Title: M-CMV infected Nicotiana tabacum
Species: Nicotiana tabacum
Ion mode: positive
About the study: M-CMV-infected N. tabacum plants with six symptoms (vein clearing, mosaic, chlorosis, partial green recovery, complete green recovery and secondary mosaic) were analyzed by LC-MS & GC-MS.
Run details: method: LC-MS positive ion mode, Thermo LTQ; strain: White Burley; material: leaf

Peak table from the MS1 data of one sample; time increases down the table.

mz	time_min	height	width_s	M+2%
461.2	2.09	2.9e4	2	-
341.1	2.09	2.8e4	2	-
238.2	2.09	1.8e4	2	-
243.2	2.09	1.5e4	2	-
310.1	2.09	1.4e4	3	-
261.2	2.09	1.3e4	2	-
234.1	2.10	5.0e4	2	-
293.2	2.10	1.2e4	3	-
295.2	2.11	2.1e4	6	-
542.1	2.11	1.2e4	3	-
388.1	2.12	1.2e4	4	-
181.1	2.12	6.8e4	74	-
385.1	2.12	5.1e4	3	-
257.1	2.12	4.8e4	2	-
206.1	2.12	3.6e4	3	-
303.5	2.12	3.4e4	2	-
80.2	2.12	1.5e4	11	-
296.1	2.13	4.9e4	2	-
235.2	2.14	3.6e4	2	-
332.2	2.14	3.0e4	2	-
166.1	2.14	6.5e4	3	-
203.1	2.14	4.2e4	4	-
359.2	2.14	2.6e4	2	-
212.1	2.15	3.9e4	3	-
230.1	2.15	2.4e4	3	-
295.9	2.16	3.9e4	6	-
301.3	2.16	2.6e4	6	-
157.1	2.16	2.3e4	14	-
370.2	2.16	2.0e4	2	-
228.2	2.16	1.9e4	2	-
247.1	2.16	1.6e4	3	-
256.2	2.16	1.2e4	13	-
355.2	2.16	1.1e4	3	-
118.0	2.17	5.1e4	16	-
392.3	2.17	2.2e4	3	-
155.1	2.17	1.6e4	18	-
294.1	2.17	1.5e4	5	-
208.1	2.17	2.2e4	2	-
476.3	2.17	1.9e4	3	-
390.7	2.17	1.8e4	3	-
193.2	2.17	1.6e4	3	-
440.9	2.18	1.2e4	6	-
387.5	2.19	2.3e4	2	-
281.1	2.19	1.4e4	13	-
352.3	2.19	1.4e4	4	-
253.2	2.19	1.2e4	5	-
103.1	2.20	1.4e4	19	-
526.7	2.20	1.3e4	4	-
264.0	2.21	2.0e4	4	-
374.1	2.21	1.2e4	4	-
351.6	2.22	1.9e4	4	-
599.7	2.22	1.7e4	2	-
423.5	2.22	1.6e4	4	-
300.4	2.22	5.3e4	2	-
599.4	2.22	3.0e4	3	-
330.2	2.22	1.2e4	6	-
361.5	2.22	1.2e4	5	-
231.2	2.22	1.2e4	8	-
298.2	2.23	4.7e4	2	-
160.2	2.23	2.4e4	25	-
322.2	2.23	1.8e4	2	-
384.3	2.23	1.3e4	2	-
306.1	2.24	6.5e4	2	-
146.1	2.24	4.4e4	4	-
323.0	2.24	4.4e4	2	-
245.0	2.24	2.6e4	3	-
438.3	2.24	2.6e4	2	-
243.9	2.24	1.8e4	2	-
324.0	2.24	1.7e4	2	-
328.3	2.24	1.2e4	2	-
439.1	2.24	4.0e4	2	-
355.2	2.24	1.3e4	3	-
340.1	2.24	1.2e4	3	-
325.1	2.24	1.2e4	3	-
441.0	2.25	4.9e4	2	-
515.2	2.25	4.6e4	2	-
282.8	2.25	2.4e4	2	-
371.0	2.25	2.1e4	3	-
341.0	2.25	2.1e4	3	-
517.3	2.25	1.9e4	2	-
554.2	2.25	1.8e4	2	-
487.8	2.26	6.3e4	2	-
178.1	2.26	3.0e4	2	-
282.3	2.26	2.1e4	3	-
293.1	2.26	1.2e4	4	-
417.2	2.27	3.9e4	3	-
396.2	2.27	1.5e4	2	-
439.9	2.27	1.5e4	3	-
413.3	2.27	5.8e4	2	-
408.3	2.27	2.3e4	3	-
335.9	2.28	2.3e4	2	-
380.1	2.28	1.3e4	2	-
482.6	2.29	3.0e4	2	-
117.0	2.29	2.0e4	15	-
385.2	2.29	1.3e4	2	-
338.2	2.29	1.3e4	2	-
289.1	2.29	1.2e4	5	-
356.2	2.31	1.7e4	2	-
239.2	2.31	1.3e4	7	-
303.4	2.31	2.8e4	4	-
236.0	2.31	2.0e4	15	-
281.2	2.31	1.5e4	9	-
308.1	2.31	1.2e4	2	-
104.0	2.32	2.8e4	23	-
92.0	2.32	2.4e4	28	-
366.2	2.32	1.4e4	5	-
108.0	2.32	1.2e4	22	-
441.8	2.33	3.6e4	3	-
351.3	2.33	3.4e4	3	18
442.6	2.33	2.9e4	2	-
148.0	2.33	2.3e4	24	-
129.0	2.33	1.9e4	22	-
208.1	2.33	1.9e4	7	-
322.2	2.33	1.8e4	2	-
296.0	2.34	4.2e4	3	-
193.2	2.34	2.2e4	5	-
177.1	2.34	1.3e4	11	-
301.1	2.35	4.1e4	4	-
245.1	2.35	1.8e4	5	-
312.2	2.35	1.8e4	3	-
599.6	2.36	2.0e4	3	14
342.1	2.36	1.8e4	2	-
407.4	2.36	1.2e4	3	-
408.0	2.36	1.9e4	2	-
310.2	2.36	1.5e4	8	-
389.3	2.36	1.3e4	2	-
226.1	2.36	1.3e4	14	-
242.2	2.36	1.2e4	3	-
323.3	2.37	2.6e4	4	-
176.1	2.37	1.8e4	15	-
519.1	2.38	1.4e4	7	-
233.3	2.38	1.3e4	7	-
324.2	2.38	1.2e4	6	-
231.2	2.39	4.4e4	2	-
80.2	2.39	1.3e4	12	-
278.5	2.39	2.7e4	3	-
144.1	2.39	1.8e4	17	-
174.1	2.42	6.6e4	2	-
85.1	2.42	3.3e4	21	-
121.0	2.42	1.6e4	19	-
318.2	2.42	1.6e4	2	-
86.2	2.42	1.4e4	17	-
340.3	2.42	1.9e4	3	-
265.2	2.42	1.5e4	2	-
385.5	2.42	1.2e4	3	-
442.1	2.43	6.3e4	2	6
334.6	2.43	1.4e4	7	-
503.9	2.44	3.0e4	2	-
509.4	2.44	1.3e4	2	-
335.0	2.44	1.2e4	7	-
510.4	2.44	1.2e4	2	27
581.7	2.44	1.3e4	5	-
374.0	2.45	5.0e4	2	12
379.2	2.45	1.4e4	4	-
389.5	2.46	2.9e4	5	-
189.1	2.46	2.4e4	8	-
292.4	2.47	3.7e4	4	-
94.1	2.47	2.8e4	48	-
377.5	2.47	1.1e4	3	-
295.1	2.47	6.2e4	5	-
355.0	2.47	4.1e4	2	12
583.8	2.47	4.0e4	4	-
182.1	2.47	3.7e4	14	-
219.1	2.47	2.3e4	3	-
371.1	2.47	1.7e4	2	-
294.3	2.47	1.7e4	3	-
308.4	2.48	3.7e4	3	-
446.0	2.48	2.0e4	3	-
224.1	2.48	1.8e4	20	-
272.2	2.48	1.4e4	5	-
309.3	2.49	2.1e4	3	-
310.2	2.49	1.9e4	3	-
242.2	2.49	1.3e4	4	-
262.2	2.50	4.5e4	2	-
466.4	2.50	2.3e4	3	17
330.3	2.50	1.9e4	2	-
496.5	2.51	3.4e4	3	29
345.7	2.51	1.7e4	1	-
246.1	2.51	1.7e4	10	-
145.2	2.52	5.6e4	2	-
275.3	2.52	1.3e4	3	-
275.9	2.53	6.2e4	2	-
145.9	2.53	6.2e4	3	-
147.0	2.53	3.2e4	39	-
249.1	2.53	2.6e4	2	-
484.5	2.53	2.2e4	4	-
173.1	2.53	2.1e4	17	-
371.2	2.53	2.0e4	3	-
392.0	2.53	4.5e4	3	17
371.9	2.53	2.7e4	2	-
370.1	2.53	2.2e4	2	-
414.0	2.53	1.6e4	4	-
285.2	2.53	1.4e4	3	-
413.3	2.54	2.6e4	3	-
314.2	2.54	1.4e4	2	-
113.2	2.54	1.3e4	3	-
425.9	2.55	1.4e4	5	-
323.2	2.56	5.9e4	2	-
218.1	2.56	2.7e4	13	-
668.8	2.56	1.3e4	3	-
